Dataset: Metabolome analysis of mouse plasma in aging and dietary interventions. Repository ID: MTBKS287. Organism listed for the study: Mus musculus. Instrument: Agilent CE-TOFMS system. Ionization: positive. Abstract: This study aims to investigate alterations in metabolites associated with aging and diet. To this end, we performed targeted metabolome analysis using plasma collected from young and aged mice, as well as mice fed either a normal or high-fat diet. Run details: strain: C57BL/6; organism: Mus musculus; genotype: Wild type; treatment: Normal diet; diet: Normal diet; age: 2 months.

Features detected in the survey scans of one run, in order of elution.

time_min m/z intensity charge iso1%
29.62 93.052 2.6e3 - -
29.64 66.188 1.2e4 - -
29.64 93.049 2.9e3 - -
29.66 97.211 2.6e3 - -
29.67 66.230 8.4e3 - -
29.67 153.031 6.4e3 - -
29.67 66.883 3.4e3 - -
29.68 116.996 6.1e3 - -
29.69 135.027 3.7e3 - -
29.70 65.883 1.1e4 - -
29.70 311.254 5.2e3 - -
29.70 87.080 2.6e3 - -
29.71 66.314 7.2e3 - -
29.75 129.033 4.8e3 - -
29.75 377.330 3.3e3 - -
29.75 183.216 2.6e3 - -
29.76 65.968 9.3e3 - -
29.76 68.018 4.3e3 - -
29.77 66.695 4.4e3 - -
29.79 66.945 3.4e3 - -
29.80 66.662 4.3e3 - -
29.82 66.253 7.7e3 - -
29.84 65.818 1.2e4 - -
29.86 182.038 2.7e3 - -
29.88 153.031 6.2e3 - -
29.90 135.024 3.3e3 - -
29.91 83.149 2.8e3 - -
29.92 385.291 2.7e3 - -
29.96 64.980 2.7e3 - -
29.97 93.052 2.6e3 - -
29.99 116.986 4.4e3 - -
30.01 67.266 2.7e3 - -
30.04 66.615 4.7e3 - -
30.05 66.029 8.9e3 - -
30.05 66.230 8.4e3 - -
30.05 66.587 4.6e3 - -
30.06 66.738 3.9e3 - -
30.06 66.832 3.6e3 - -
30.07 93.050 3.1e3 - -
30.08 68.017 3.7e3 - -
30.08 64.018 3.5e3 - -
30.09 153.035 6.6e3 - -
30.09 162.995 4.2e3 - -
30.10 55.037 1.0e4 - -
30.12 66.446 5.4e3 - -
30.16 68.023 4.2e3 - -
30.17 66.282 7.1e3 - -
30.19 66.869 3.5e3 - -
30.19 297.239 2.6e3 - -
30.20 66.686 4.1e3 - -
30.20 67.025 3.4e3 - -
30.21 66.964 3.5e3 - -
30.24 267.229 2.7e3 - -
30.26 68.019 4.0e3 - -
30.27 65.902 1.0e4 - -
30.27 219.055 6.4e3 - -
30.27 162.991 5.5e3 - -
30.27 134.039 3.1e3 - -
30.27 67.195 3.1e3 - -
30.27 68.075 2.8e3 - -
30.28 153.035 7.4e3 - -
30.28 135.027 3.8e3 - -
30.30 66.296 7.1e3 - -
30.32 66.230 8.3e3 - -
30.32 385.291 2.5e3 - -
30.34 64.016 3.3e3 - -
30.35 425.220 6.8e3 - -
30.36 67.219 2.9e3 - -
30.38 66.804 3.8e3 - -
30.41 297.245 3.2e3 - -
30.44 162.995 4.5e3 - -
30.44 68.019 4.2e3 - -
30.44 68.075 2.6e3 - -
30.48 182.033 3.4e3 - -
30.49 153.031 7.2e3 - -
30.52 107.069 3.6e3 - -
30.54 66.615 4.4e3 - -
30.54 66.907 3.4e3 - -
30.56 66.277 7.3e3 - -
30.56 116.996 5.1e3 - -
30.59 165.006 2.7e3 - -
30.60 66.033 8.6e3 - -
30.60 64.019 3.1e3 - -
30.61 93.049 3.1e3 - -
30.66 66.578 4.8e3 - -
30.66 66.559 4.8e3 - -
30.66 67.257 2.7e3 - -
30.67 66.019 9.2e3 - -
30.67 67.342 2.7e3 - -
30.67 84.959 2.6e3 - -
30.68 66.700 4.4e3 - -
30.69 153.035 6.0e3 - -
30.71 425.213 6.5e3 - -
30.72 107.069 3.6e3 - -
30.72 147.041 3.5e3 - -
30.74 66.502 5.3e3 - -
30.74 107.073 3.5e3 - -
30.74 182.038 2.7e3 - -
30.77 66.587 4.8e3 - -
30.78 93.049 3.2e3 - -
30.79 116.997 5.0e3 - -
30.84 83.149 2.6e3 - -
30.85 66.992 3.0e3 - -
30.88 153.031 7.3e3 - -
30.88 66.709 4.0e3 - -
30.88 66.799 3.8e3 - -
30.88 93.052 2.8e3 - -
30.89 68.017 3.8e3 - -
30.89 67.285 2.7e3 - -
30.90 66.728 4.1e3 - -
30.90 68.071 2.7e3 - -
30.92 66.277 7.2e3 - -
30.94 66.540 5.0e3 - -
30.94 67.333 2.6e3 - -
30.95 67.257 2.7e3 - -
31.00 66.775 3.8e3 - -
31.04 97.171 5.7e3 - -
31.04 267.228 2.6e3 - -
31.04 164.984 2.6e3 - -
31.05 55.037 1.0e4 - -
31.06 65.846 1.1e4 - -
31.06 66.409 6.0e3 - -
31.06 68.022 4.2e3 - -
31.07 182.038 2.7e3 - -
31.08 162.991 4.9e3 - -
31.08 66.813 3.6e3 - -
31.08 93.049 2.9e3 - -
31.09 66.230 8.5e3 - -
31.09 153.031 7.0e3 - -
31.10 311.254 4.9e3 - -
31.10 64.985 3.1e3 - -
31.11 66.160 1.3e4 - -
31.14 66.592 4.7e3 - -
31.14 385.291 2.6e3 - -
31.15 66.446 5.7e3 - -
31.15 66.964 3.3e3 - -
31.15 97.211 2.7e3 - -
31.16 66.973 3.1e3 - -
31.17 66.168 1.3e4 - -
31.18 66.418 6.0e3 - -
31.18 66.714 3.9e3 - -
31.18 66.992 3.3e3 - -
31.20 153.035 6.4e3 - -
31.21 64.018 3.2e3 - -
31.24 425.212 7.0e3 - -
31.24 183.211 2.7e3 - -
31.26 425.219 7.1e3 - -
31.29 69.056 8.4e3 - -
31.31 67.209 3.1e3 - -
31.32 66.973 3.1e3 - -
31.34 55.037 1.1e4 - -
31.34 68.998 5.8e3 - -
31.34 67.181 3.3e3 - -
31.34 297.245 2.6e3 - -
31.37 93.049 2.9e3 - -
31.39 66.160 1.3e4 - -
31.40 66.465 5.4e3 - -
31.44 425.213 6.7e3 - -
31.44 66.596 4.6e3 - -
31.46 65.963 9.5e3 - -
31.46 135.027 3.8e3 - -
31.47 66.648 4.1e3 - -
31.50 66.024 8.6e3 - -
31.52 162.991 5.9e3 - -
31.52 84.962 3.9e3 - -
31.52 67.242 3.0e3 - -
31.54 153.031 7.0e3 - -
31.55 116.996 5.8e3 - -
31.55 311.254 4.7e3 - -
31.55 413.324 3.8e3 - -
31.56 425.213 6.6e3 1 29
31.58 66.846 3.7e3 - -
31.58 297.245 2.6e3 - -
31.59 129.033 5.3e3 - -
31.59 377.330 3.2e3 - -
31.61 87.080 2.7e3 - -
31.65 66.568 4.7e3 - -
31.66 83.149 2.6e3 - -
31.68 66.851 3.4e3 - -
31.68 66.955 3.2e3 - -
31.69 153.036 9.3e3 - -
31.69 182.033 3.4e3 - -
31.70 97.211 2.7e3 - -
31.72 425.220 7.3e3 - -
31.72 67.166 3.5e3 - -
31.74 267.228 2.8e3 - -
31.75 66.446 5.3e3 - -
31.75 457.353 3.2e3 - -
31.77 66.502 5.3e3 - -
31.77 182.038 2.9e3 - -
31.79 153.041 1.0e4 1 7
31.80 297.239 2.9e3 - -
31.80 68.076 2.6e3 - -
31.81 162.995 3.6e3 - -
31.81 67.200 3.2e3 - -
31.84 66.230 8.0e3 - -
31.85 67.030 3.2e3 - -
31.90 97.171 3.9e3 - -
31.90 64.017 3.4e3 - -
31.90 269.089 2.7e3 - -
31.92 65.996 8.5e3 - -
31.92 67.247 2.9e3 - -
31.95 66.024 8.7e3 - -
31.95 66.479 5.3e3 - -
31.95 179.029 3.1e3 - -
31.95 97.202 2.6e3 - -
31.96 65.920 9.9e3 - -
31.96 66.446 5.6e3 - -
31.96 66.606 4.5e3 - -
31.96 67.025 3.2e3 - -
31.97 66.253 8.0e3 - -
31.97 107.072 4.0e3 - -
31.97 87.080 2.9e3 - -
31.98 425.213 6.8e3 - -
32.00 93.053 3.0e3 - -
32.01 153.031 7.4e3 - -
32.01 66.634 4.3e3 - -
32.02 66.230 8.4e3 - -
32.04 311.261 4.2e3 - -
32.04 297.245 2.6e3 - -
32.08 66.160 1.3e4 - -
32.08 65.930 1.0e4 - -
32.09 66.596 4.7e3 - -
32.09 66.662 4.4e3 - -
32.10 66.917 3.4e3 - -
32.10 66.945 3.3e3 - -
32.10 97.212 2.7e3 - -
32.15 116.996 5.9e3 - -
32.15 182.038 3.0e3 - -
32.17 425.219 6.8e3 - -
32.18 311.254 4.9e3 - -
32.21 65.996 9.3e3 - -
32.24 425.213 6.0e3 - -
32.24 297.239 2.7e3 - -
32.24 68.071 2.6e3 - -
32.24 67.380 2.5e3 - -
32.25 66.366 6.1e3 - -
32.25 93.052 3.2e3 - -
32.26 66.794 3.8e3 - -
32.27 153.031 7.5e3 - -
32.28 65.902 1.0e4 - -
32.28 66.992 3.3e3 - -
32.28 197.229 2.7e3 - -
32.29 377.329 3.3e3 - -
32.32 68.018 4.0e3 - -
32.32 66.775 4.0e3 - -
32.32 107.073 3.8e3 - -
32.34 97.171 4.1e3 - -
32.34 135.023 3.6e3 - -
32.34 182.033 3.4e3 - -
32.35 66.029 9.0e3 - -
32.36 66.563 5.0e3 - -
32.37 66.211 9.4e3 - -
32.37 66.521 5.0e3 - -
32.37 67.025 3.2e3 - -
32.40 64.016 3.2e3 - -
32.40 83.149 2.7e3 - -
32.41 66.503 5.2e3 - -
32.41 93.052 3.1e3 - -
32.46 66.455 5.6e3 - -
32.46 68.023 3.7e3 - -
32.46 107.069 3.7e3 - -
32.48 66.230 8.0e3 - -
32.49 64.020 3.2e3 - -
32.51 66.470 5.5e3 - -
32.51 66.889 3.5e3 - -
32.54 425.213 6.6e3 - -
32.55 116.991 6.3e3 - -
32.55 162.991 5.3e3 - -
32.56 135.023 3.7e3 - -
32.57 135.028 3.2e3 - -
32.57 67.304 2.7e3 - -
32.59 182.033 3.4e3 - -
32.60 107.073 3.5e3 - -
32.61 425.219 6.6e3 - -
32.61 116.996 5.2e3 - -
32.62 64.016 2.9e3 - -
32.65 66.549 5.0e3 - -
32.68 67.318 2.6e3 - -
32.74 68.997 5.7e3 - -
32.75 64.017 3.2e3 - -
32.76 66.390 5.8e3 - -
32.76 68.020 4.3e3 - -
32.76 267.234 2.6e3 - -
32.79 66.160 1.3e4 - -
32.80 135.027 3.2e3 - -
32.81 107.073 3.4e3 - -
32.82 66.024 8.9e3 - -
32.85 425.213 6.6e3 - -
32.85 66.917 3.3e3 - -
32.86 425.220 6.9e3 - -
32.86 297.239 2.9e3 - -
32.87 55.037 1.1e4 - -
32.88 66.455 5.6e3 - -
32.90 87.042 3.8e3 - -
32.90 385.291 2.8e3 - -
32.92 66.206 9.1e3 - -
32.94 65.790 1.2e4 - -
32.94 116.996 4.8e3 - -
32.95 66.955 3.4e3 - -
32.95 87.080 2.6e3 - -
32.99 65.986 9.2e3 - -
32.99 66.535 5.2e3 - -
33.00 66.643 4.3e3 - -
33.00 107.069 3.7e3 - -
33.00 66.879 3.6e3 - -
33.01 55.037 1.0e4 - -
33.01 67.162 3.6e3 - -
33.01 297.245 2.6e3 - -
33.02 425.213 6.9e3 - -
33.04 153.031 7.6e3 - -
33.05 116.996 5.9e3 - -
33.08 165.007 2.7e3 - -
33.09 425.219 6.5e3 - -
33.09 68.022 4.0e3 - -
33.09 182.038 2.8e3 - -
33.10 66.160 1.3e4 - -
33.11 107.072 3.5e3 - -
33.15 135.027 3.4e3 - -
33.15 93.052 3.1e3 - -
33.15 457.346 2.6e3 - -
33.19 66.024 9.1e3 - -
33.20 64.017 3.3e3 - -
33.21 425.220 6.8e3 - -
33.21 67.021 3.2e3 - -
33.22 107.069 4.0e3 - -
33.22 122.059 3.2e3 - -
33.22 297.245 2.7e3 - -
33.24 97.171 5.6e3 - -
33.25 425.213 6.9e3 - -
33.26 66.343 6.7e3 - -
33.27 153.031 6.8e3 - -
33.27 93.049 3.0e3 - -
33.28 297.239 2.7e3 - -
33.32 385.291 2.9e3 - -
33.34 153.035 7.3e3 - -
33.34 66.728 4.0e3 - -
33.35 182.038 2.8e3 - -
33.36 66.160 1.3e4 - -
33.37 66.024 9.1e3 - -
33.37 83.149 2.6e3 - -
33.39 66.404 5.9e3 - -
33.40 68.017 4.2e3 - -
33.41 55.037 1.0e4 - -
33.41 66.277 7.1e3 - -
33.42 66.737 4.0e3 - -
33.44 107.069 4.4e3 - -
33.44 87.081 2.6e3 - -
33.47 65.893 1.0e4 - -
33.47 66.296 7.5e3 - -
33.49 66.813 3.7e3 - -
33.49 162.995 3.6e3 - -
33.50 116.997 4.8e3 - -
33.54 107.072 3.7e3 - -
33.54 64.019 2.8e3 - -
33.58 297.239 2.7e3 - -
33.59 68.021 3.9e3 - -
33.60 135.027 3.6e3 - -
33.60 84.962 3.4e3 - -
33.61 116.991 6.4e3 - -
33.61 165.014 2.6e3 - -
33.62 153.031 7.1e3 - -
33.62 93.052 3.1e3 - -
33.64 66.394 6.0e3 - -
33.64 162.991 5.0e3 - -
33.64 66.592 4.9e3 - -
33.65 66.615 4.6e3 - -
33.67 66.422 5.9e3 - -
33.68 65.883 1.1e4 - -
33.68 87.080 2.6e3 - -
33.69 297.245 2.6e3 - -
33.71 425.213 7.0e3 - -
33.72 66.836 4.0e3 - -
33.74 153.031 6.6e3 - -
33.74 66.530 5.3e3 - -
33.75 129.033 4.7e3 - -
33.75 66.719 4.0e3 - -
33.75 83.149 2.7e3 - -
33.78 153.035 6.7e3 - -
33.78 162.995 4.0e3 - -
33.80 65.939 9.8e3 - -
33.80 66.418 5.9e3 - -
33.80 116.996 5.5e3 - -
33.84 66.249 7.8e3 - -
33.84 297.239 2.8e3 - -
33.85 66.230 8.8e3 - -
33.88 66.029 9.2e3 - -
33.89 55.037 1.0e4 - -
33.89 87.079 2.6e3 - -
33.91 66.371 6.2e3 - -
33.91 66.469 5.4e3 - -
33.92 64.984 2.8e3 - -
33.94 107.069 3.8e3 - -
33.95 153.031 7.3e3 - -
33.96 162.991 4.9e3 - -
33.96 267.228 2.6e3 - -
33.97 66.982 3.4e3 - -
33.97 67.030 3.0e3 - -
33.98 66.540 5.0e3 - -
33.99 67.294 2.9e3 - -
